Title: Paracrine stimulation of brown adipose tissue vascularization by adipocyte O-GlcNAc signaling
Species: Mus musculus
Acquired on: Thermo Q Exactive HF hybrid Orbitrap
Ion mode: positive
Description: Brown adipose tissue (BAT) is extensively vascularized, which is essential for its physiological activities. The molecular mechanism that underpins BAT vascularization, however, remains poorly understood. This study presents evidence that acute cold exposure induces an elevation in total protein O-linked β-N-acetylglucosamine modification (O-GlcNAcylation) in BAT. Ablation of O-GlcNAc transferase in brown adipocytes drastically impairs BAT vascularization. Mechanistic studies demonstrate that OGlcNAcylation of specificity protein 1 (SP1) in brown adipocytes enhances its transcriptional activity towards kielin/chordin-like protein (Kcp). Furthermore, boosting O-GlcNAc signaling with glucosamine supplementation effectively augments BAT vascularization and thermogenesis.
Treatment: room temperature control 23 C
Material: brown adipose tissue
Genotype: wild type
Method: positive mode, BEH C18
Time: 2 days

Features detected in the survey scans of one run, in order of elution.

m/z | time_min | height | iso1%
125.9864 | 8.32 | 1.6e6 | -
440.3371 | 8.32 | 3.5e5 | -
343.2953 | 8.32 | 2.8e5 | -
208.1673 | 8.33 | 1.2e6 | -
194.1177 | 8.33 | 2.8e5 | -
116.9860 | 8.35 | 4.8e6 | -
301.1773 | 8.35 | 4.3e6 | 18
245.1748 | 8.35 | 2.3e6 | 16
267.1566 | 8.35 | 2.0e6 | 12
107.0493 | 8.35 | 1.3e6 | -
115.0391 | 8.35 | 4.5e5 | -
227.1643 | 8.35 | 3.9e5 | -
363.1478 | 8.35 | 3.7e5 | -
333.2034 | 8.35 | 3.3e5 | -
176.1283 | 8.35 | 3.3e5 | -
167.0704 | 8.35 | 3.1e5 | -
271.1668 | 8.36 | 7.7e5 | -
335.2190 | 8.36 | 6.7e5 | 19
330.2637 | 8.36 | 3.2e5 | -
286.2739 | 8.37 | 1.5e6 | 18
298.2739 | 8.37 | 7.7e5 | -
415.2114 | 8.38 | 3.2e6 | 24
338.2663 | 8.38 | 2.1e6 | 20
316.2844 | 8.38 | 2.0e6 | 19
270.2427 | 8.38 | 2.8e5 | -
337.2347 | 8.39 | 2.8e6 | 18
279.2317 | 8.39 | 1.9e6 | 20
315.2528 | 8.39 | 1.8e6 | 20
297.2422 | 8.39 | 1.5e6 | 19
332.2793 | 8.39 | 3.4e5 | -
219.1745 | 8.39 | 1.3e6 | 15
294.2427 | 8.39 | 1.0e6 | -
316.2245 | 8.39 | 4.8e5 | -
163.1118 | 8.39 | 4.1e5 | 16
251.2006 | 8.41 | 7.2e5 | 17
199.1695 | 8.42 | 6.1e5 | -
351.2141 | 8.42 | 3.8e5 | -
105.0336 | 8.43 | 2.0e6 | 10
388.2118 | 8.43 | 1.9e6 | 22
381.1098 | 8.43 | 6.3e5 | 22
239.1618 | 8.43 | 6.2e5 | -
277.0859 | 8.43 | 5.0e5 | 20
707.2826 | 8.43 | 4.4e5 | 44
220.5729 | 8.43 | 3.5e5 | -
94.0414 | 8.43 | 3.1e5 | -
125.9864 | 8.44 | 1.7e6 | -
263.1617 | 8.45 | 1.9e6 | 13
223.1694 | 8.45 | 9.6e5 | -
241.1801 | 8.45 | 9.2e5 | -
297.2423 | 8.45 | 7.9e5 | -
258.2064 | 8.45 | 4.8e5 | -
181.1589 | 8.45 | 4.7e5 | 16
277.1198 | 8.46 | 8.7e5 | 15
255.1380 | 8.46 | 3.2e5 | -
398.3264 | 8.46 | 2.9e5 | -
278.2478 | 8.47 | 2.5e6 | 20
252.1958 | 8.47 | 4.2e5 | -
118.0864 | 8.48 | 1.7e6 | -
263.2005 | 8.48 | 1.4e6 | 19
158.9725 | 8.48 | 4.8e5 | -
115.0367 | 8.48 | 4.3e5 | -
303.1928 | 8.48 | 3.4e5 | -
221.1538 | 8.49 | 3.2e5 | -
143.9970 | 8.50 | 3.6e5 | -
125.9864 | 8.51 | 1.7e6 | -
512.3355 | 8.51 | 4.1e5 | -
203.1433 | 8.51 | 3.5e5 | -
333.2035 | 8.52 | 3.1e5 | -
311.2581 | 8.53 | 3.3e6 | 20
353.2088 | 8.53 | 1.5e6 | 26
360.3108 | 8.53 | 1.5e6 | 21
353.1999 | 8.53 | 1.4e6 | 18
369.1723 | 8.53 | 1.1e6 | 24
261.2214 | 8.53 | 6.9e5 | -
651.4812 | 8.53 | 5.9e5 | -
165.1276 | 8.53 | 5.8e5 | -
215.1644 | 8.53 | 5.5e5 | -
95.0857 | 8.53 | 5.3e5 | -
153.1276 | 8.53 | 5.1e5 | -
368.1754 | 8.53 | 4.8e5 | -
371.2105 | 8.53 | 4.6e5 | -
123.1170 | 8.53 | 4.3e5 | -
269.2475 | 8.53 | 4.3e5 | -
147.1171 | 8.53 | 4.2e5 | -
373.1681 | 8.53 | 4.1e5 | -
206.6224 | 8.53 | 4.1e5 | -
369.2487 | 8.53 | 4.0e5 | -
400.1907 | 8.53 | 4.0e5 | -
312.2534 | 8.53 | 3.6e5 | -
167.1433 | 8.53 | 3.5e5 | -
215.1301 | 8.53 | 3.5e5 | -
84.3073 | 8.53 | 3.0e5 | -
347.2791 | 8.54 | 2.9e6 | 19
579.2935 | 8.54 | 1.4e6 | 36
223.0967 | 8.54 | 1.2e6 | -
183.1382 | 8.54 | 1.2e6 | -
281.1660 | 8.54 | 8.1e5 | -
201.1489 | 8.54 | 7.9e5 | -
615.3868 | 8.54 | 7.3e5 | -
169.1225 | 8.54 | 7.1e5 | -
145.1225 | 8.54 | 6.2e5 | -
316.1795 | 8.54 | 6.1e5 | -
399.2054 | 8.54 | 5.4e5 | -
187.1332 | 8.54 | 5.4e5 | -
381.0843 | 8.54 | 4.8e5 | -
379.0839 | 8.54 | 4.7e5 | -
135.1170 | 8.54 | 3.8e5 | -
385.2263 | 8.54 | 3.7e5 | -
334.2265 | 8.54 | 3.4e5 | -
269.2112 | 8.54 | 3.4e5 | -
199.1332 | 8.54 | 3.3e5 | -
140.9959 | 8.54 | 3.3e5 | -
329.2685 | 8.54 | 3.0e5 | -
91.0544 | 8.54 | 2.9e5 | -
91.0391 | 8.55 | 1.7e6 | -
186.9812 | 8.55 | 5.2e5 | -
75.0442 | 8.56 | 3.6e6 | -
316.2247 | 8.56 | 4.2e5 | -
158.0127 | 8.56 | 3.6e5 | -
276.2171 | 8.56 | 3.0e5 | -
313.1434 | 8.56 | 3.0e5 | -
281.1723 | 8.57 | 5.6e5 | -
253.2164 | 8.57 | 4.8e5 | -
288.2533 | 8.58 | 9.8e5 | -
267.1721 | 8.58 | 7.6e5 | -
415.2117 | 8.58 | 5.4e5 | -
437.1938 | 8.58 | 3.8e5 | -
310.2352 | 8.58 | 2.9e5 | -
143.9592 | 8.59 | 2.7e6 | -
101.0962 | 8.59 | 1.3e6 | -
200.2013 | 8.59 | 1.6e6 | -
259.1905 | 8.59 | 1.1e6 | -
448.3425 | 8.59 | 8.4e5 | 33
100.9569 | 8.59 | 5.4e5 | -
324.2170 | 8.60 | 4.4e6 | 20
424.3424 | 8.60 | 4.0e6 | 28
579.2936 | 8.60 | 3.8e6 | 36
317.1150 | 8.60 | 1.8e6 | 18
181.0498 | 8.60 | 1.6e6 | -
163.0392 | 8.60 | 1.5e6 | -
121.0286 | 8.60 | 1.1e6 | -
363.1116 | 8.60 | 9.2e5 | -
285.1673 | 8.60 | 8.1e5 | 17
379.0840 | 8.60 | 7.8e5 | -
381.0844 | 8.60 | 7.0e5 | -
270.2430 | 8.60 | 4.9e5 | -
363.3106 | 8.60 | 4.8e5 | 25
347.1339 | 8.60 | 4.4e5 | -
75.2840 | 8.60 | 3.7e5 | -
378.0871 | 8.60 | 3.5e5 | -
598.4090 | 8.60 | 2.8e5 | -
194.1178 | 8.60 | 2.8e5 | -
125.9865 | 8.61 | 1.8e6 | -
197.5808 | 8.61 | 3.9e5 | -
142.0351 | 8.61 | 3.5e5 | -
209.0889 | 8.61 | 3.0e5 | -
336.2299 | 8.61 | 3.0e5 | -
368.2432 | 8.61 | 2.9e5 | -
320.2560 | 8.62 | 4.9e6 | 20
298.2742 | 8.62 | 4.3e6 | 20
145.9546 | 8.62 | 1.1e6 | -
286.3105 | 8.62 | 6.5e5 | -
177.9808 | 8.62 | 6.1e5 | -
263.2370 | 8.62 | 5.9e5 | -
248.2010 | 8.62 | 3.5e5 | -
75.0442 | 8.63 | 4.0e6 | -
277.2164 | 8.63 | 2.4e6 | 18
130.9877 | 8.63 | 1.3e6 | -
129.9799 | 8.63 | 7.0e5 | -
256.2273 | 8.63 | 6.7e5 | -
317.2086 | 8.63 | 6.5e5 | 16
299.2218 | 8.63 | 5.9e5 | -
132.9831 | 8.63 | 5.7e5 | -
321.2036 | 8.63 | 5.4e5 | -
244.2273 | 8.63 | 3.3e5 | -
207.1746 | 8.63 | 3.3e5 | -
324.2508 | 8.63 | 3.1e5 | -
212.2012 | 8.64 | 4.2e6 | 15
125.9864 | 8.64 | 1.7e6 | -
234.1830 | 8.64 | 8.8e5 | -
356.3523 | 8.64 | 7.5e5 | 23
299.3057 | 8.64 | 2.8e5 | -
279.2318 | 8.65 | 3.4e6 | 18
150.1126 | 8.65 | 2.9e6 | -
383.2040 | 8.65 | 1.6e6 | 17
175.9855 | 8.65 | 1.4e6 | -
361.2221 | 8.65 | 1.0e6 | 21
328.3209 | 8.65 | 7.7e5 | 21
219.1746 | 8.65 | 5.7e5 | 20
172.9882 | 8.65 | 4.9e5 | -
265.2163 | 8.65 | 3.8e5 | -
378.2487 | 8.65 | 3.8e5 | -
177.1640 | 8.65 | 2.9e5 | -
293.2085 | 8.66 | 8.1e5 | -
319.2242 | 8.66 | 7.7e5 | -
242.2844 | 8.66 | 4.5e5 | -
227.2008 | 8.66 | 4.2e5 | -
271.2268 | 8.67 | 9.5e5 | 20
285.2424 | 8.67 | 6.1e5 | 22
75.0442 | 8.68 | 4.2e6 | -
273.1851 | 8.68 | 8.1e5 | 18
284.1533 | 8.68 | 4.6e5 | -
306.2403 | 8.68 | 4.0e5 | -
261.2213 | 8.68 | 4.0e5 | -
278.2479 | 8.69 | 3.8e6 | 18
284.2584 | 8.69 | 8.2e5 | -
221.0846 | 8.69 | 6.3e5 | -
224.2011 | 8.69 | 5.9e5 | 11
163.0607 | 8.69 | 4.8e5 | -
110.0088 | 8.69 | 4.3e5 | -
298.2653 | 8.69 | 3.1e5 | -
125.9864 | 8.70 | 1.8e6 | -
360.3624 | 8.72 | 3.9e5 | -
297.2617 | 8.73 | 4.1e6 | -
140.9619 | 8.73 | 2.8e6 | -
341.3161 | 8.73 | 9.8e5 | 21
334.2142 | 8.73 | 6.0e5 | -
339.2505 | 8.73 | 5.2e5 | -
281.2475 | 8.73 | 4.8e5 | -
96.9720 | 8.73 | 3.8e5 | -
299.2580 | 8.73 | 3.2e5 | -
400.3421 | 8.74 | 6.3e5 | -
75.0442 | 8.76 | 4.7e6 | -
255.2319 | 8.76 | 1.5e6 | 17
297.2424 | 8.76 | 8.3e5 | -
343.3318 | 8.76 | 3.3e5 | -
237.2214 | 8.76 | 3.1e5 | -
389.1118 | 8.76 | 3.0e5 | -
336.2298 | 8.76 | 2.9e5 | -
341.2086 | 8.77 | 3.2e6 | 22
283.2056 | 8.77 | 8.0e5 | -
252.1595 | 8.77 | 3.1e5 | -
357.1736 | 8.77 | 2.9e5 | -
219.1745 | 8.78 | 1.0e6 | 13
314.3053 | 8.78 | 7.4e5 | -
293.2085 | 8.78 | 7.2e5 | 18
285.2424 | 8.78 | 4.9e5 | -
191.1797 | 8.79 | 1.4e6 | -
333.2035 | 8.79 | 1.0e6 | 23
277.1773 | 8.79 | 7.5e5 | -
311.2217 | 8.79 | 3.8e5 | -
255.1956 | 8.79 | 3.6e5 | -
265.1774 | 8.80 | 1.2e6 | -
321.1485 | 8.80 | 4.7e5 | 25
243.1956 | 8.80 | 4.5e5 | -
389.1723 | 8.80 | 3.5e5 | -
225.1851 | 8.80 | 3.3e5 | -
367.1902 | 8.80 | 3.3e5 | -
260.2221 | 8.80 | 2.8e5 | -
426.3579 | 8.81 | 1.9e6 | 26
273.2061 | 8.82 | 3.7e5 | -
310.2375 | 8.83 | 4.5e6 | 19
315.1929 | 8.83 | 2.3e6 | 18
107.0493 | 8.83 | 2.0e6 | 7
181.0861 | 8.83 | 6.5e5 | -
338.2689 | 8.83 | 3.4e5 | -
237.1487 | 8.83 | 3.1e5 | -
280.2632 | 8.83 | 3.4e6 | 18
300.2894 | 8.84 | 1.1e6 | 16
309.2422 | 8.84 | 6.8e5 | -
322.2712 | 8.84 | 4.7e5 | -
227.1643 | 8.84 | 4.4e5 | -
195.1382 | 8.84 | 3.9e5 | -
223.1694 | 8.84 | 2.9e5 | -
342.3000 | 8.84 | 2.8e5 | -
277.2161 | 8.85 | 2.5e6 | 20
317.2085 | 8.85 | 2.4e6 | 17
312.2531 | 8.85 | 5.2e5 | -
335.1891 | 8.85 | 4.9e5 | 20
206.1666 | 8.85 | 3.4e5 | -
333.1510 | 8.85 | 3.3e5 | -
335.1979 | 8.85 | 3.3e5 | -
261.2212 | 8.85 | 3.1e5 | -
255.2318 | 8.86 | 4.4e6 | 16
237.2213 | 8.86 | 9.8e5 | -
290.2688 | 8.86 | 6.8e5 | -
252.1958 | 8.86 | 4.5e5 | -
540.3667 | 8.86 | 2.8e5 | -
257.1510 | 8.86 | 2.8e5 | -
141.9588 | 8.87 | 4.7e6 | -
227.2200 | 8.87 | 4.9e5 | -
304.2481 | 8.88 | 4.8e6 | 16
111.1170 | 8.88 | 3.8e6 | 8
358.3678 | 8.88 | 2.9e6 | 23
287.2216 | 8.88 | 2.4e6 | 16
332.2794 | 8.88 | 9.1e5 | 23
313.2373 | 8.88 | 8.1e5 | -
214.2167 | 8.88 | 6.2e5 | -
221.1901 | 8.88 | 5.5e5 | -
516.3091 | 8.88 | 5.2e5 | -
330.2637 | 8.88 | 4.8e5 | -
227.2007 | 8.88 | 3.0e5 | -
335.2190 | 8.89 | 2.4e6 | 20
275.2217 | 8.89 | 7.8e5 | -
178.9851 | 8.89 | 4.6e5 | -
226.0976 | 8.89 | 2.9e5 | -
297.2035 | 8.90 | 1.6e6 | -
257.2112 | 8.90 | 5.5e5 | -
145.0347 | 8.90 | 3.2e5 | -
357.2787 | 8.91 | 3.5e5 | -
253.2163 | 8.92 | 8.0e5 | -
314.3417 | 8.92 | 4.7e5 | -
403.2326 | 8.93 | 3.7e6 | 21
425.2147 | 8.93 | 3.2e6 | 22
269.2112 | 8.93 | 2.0e6 | 18
291.1930 | 8.93 | 1.6e6 | 17
293.2084 | 8.93 | 7.2e5 | -
251.2007 | 8.93 | 6.8e5 | -
492.3090 | 8.93 | 5.8e5 | 25
286.2377 | 8.93 | 5.2e5 | -
191.1797 | 8.93 | 4.5e5 | -
329.1594 | 8.93 | 4.5e5 | -
209.1902 | 8.93 | 4.0e5 | -
226.2167 | 8.94 | 4.9e6 | 14
319.2242 | 8.94 | 1.7e6 | 19
248.1986 | 8.94 | 1.1e6 | 15
319.2842 | 8.94 | 3.0e5 | -
212.1647 | 8.95 | 8.4e5 | -
143.1069 | 8.95 | 6.0e5 | -
263.1319 | 8.95 | 5.2e5 | -
270.3156 | 8.95 | 4.5e5 | -
175.9877 | 8.95 | 3.4e5 | -
281.1046 | 8.95 | 3.2e5 | -
225.1851 | 8.96 | 4.8e6 | 16
207.1746 | 8.96 | 3.1e6 | 13
133.0347 | 8.96 | 1.6e6 | -
189.1640 | 8.96 | 4.4e5 | -
405.2611 | 8.96 | 3.0e5 | -
169.1225 | 8.96 | 3.0e5 | -
129.0912 | 8.96 | 2.8e5 | -
468.3088 | 8.97 | 2.1e6 | 22
253.6314 | 8.97 | 4.4e5 | -
327.2318 | 8.98 | 2.3e6 | 21
214.2168 | 8.98 | 2.0e6 | -
321.2398 | 8.98 | 1.8e6 | 19
281.2475 | 8.98 | 1.8e6 | 22
367.2243 | 8.98 | 1.1e6 | 22
263.2370 | 8.98 | 7.3e5 | 18
293.2112 | 8.98 | 4.7e5 | -
236.1986 | 8.98 | 3.6e5 | -
150.1127 | 8.99 | 3.6e6 | -
388.3937 | 8.99 | 1.0e6 | 29
177.0072 | 8.99 | 5.7e5 | -
255.2319 | 9.00 | 2.1e6 | 14
542.3252 | 9.00 | 1.6e6 | 27
285.2212 | 9.00 | 9.8e5 | -
359.1892 | 9.00 | 7.0e5 | -
350.2301 | 9.00 | 5.4e5 | 17
237.2214 | 9.00 | 5.0e5 | -
280.2246 | 9.00 | 4.2e5 | -
237.1851 | 9.00 | 3.4e5 | -
217.1589 | 9.00 | 3.1e5 | -
235.1694 | 9.00 | 3.0e5 | -
518.3249 | 9.01 | 1.6e6 | 27
290.6391 | 9.01 | 4.1e5 | -
278.6392 | 9.01 | 4.0e5 | -
161.0123 | 9.02 | 2.3e6 | -
276.2322 | 9.02 | 2.1e6 | 21
299.1857 | 9.02 | 1.7e6 | -
325.1625 | 9.02 | 1.4e6 | -
320.2071 | 9.02 | 9.9e5 | -
317.1962 | 9.02 | 6.3e5 | -
331.2119 | 9.02 | 5.6e5 | -
249.1851 | 9.02 | 5.2e5 | -
314.2689 | 9.02 | 4.6e5 | -
320.2559 | 9.03 | 4.9e6 | 21
500.2778 | 9.03 | 2.5e6 | 28
269.6157 | 9.03 | 5.6e5 | -
156.1385 | 9.03 | 4.6e5 | -
343.3318 | 9.03 | 4.6e5 | -
336.2298 | 9.03 | 3.0e5 | -
141.9588 | 9.04 | 4.5e6 | -
297.2424 | 9.04 | 2.1e6 | 21
182.1542 | 9.04 | 1.7e6 | 15
212.1647 | 9.04 | 1.6e6 | 22
226.1804 | 9.04 | 1.3e6 | 14
250.1414 | 9.04 | 1.3e6 | -
299.2580 | 9.04 | 6.9e5 | 22
205.1440 | 9.04 | 3.8e5 | -
204.1361 | 9.04 | 3.7e5 | -
210.1491 | 9.04 | 3.5e5 | -
267.1931 | 9.05 | 7.8e5 | -
255.1931 | 9.05 | 5.5e5 | -
227.2007 | 9.05 | 4.3e5 | -
99.9353 | 9.05 | 4.2e5 | -
197.1516 | 9.05 | 3.6e5 | -
144.9810 | 9.05 | 3.5e5 | -
115.0367 | 9.06 | 4.4e5 | -
119.0191 | 9.07 | 1.0e6 | -
348.2872 | 9.08 | 4.4e5 | -
207.1746 | 9.08 | 3.4e5 | -
249.1853 | 9.08 | 2.7e5 | -
490.2909 | 9.09 | 3.6e6 | 26
253.6314 | 9.09 | 2.7e6 | 23
172.1334 | 9.09 | 1.6e6 | 11
308.2947 | 9.09 | 9.7e5 | 19
315.2318 | 9.09 | 9.5e5 | -
194.1155 | 9.09 | 7.9e5 | -
261.6176 | 9.09 | 6.7e5 | -
262.6367 | 9.09 | 6.5e5 | -
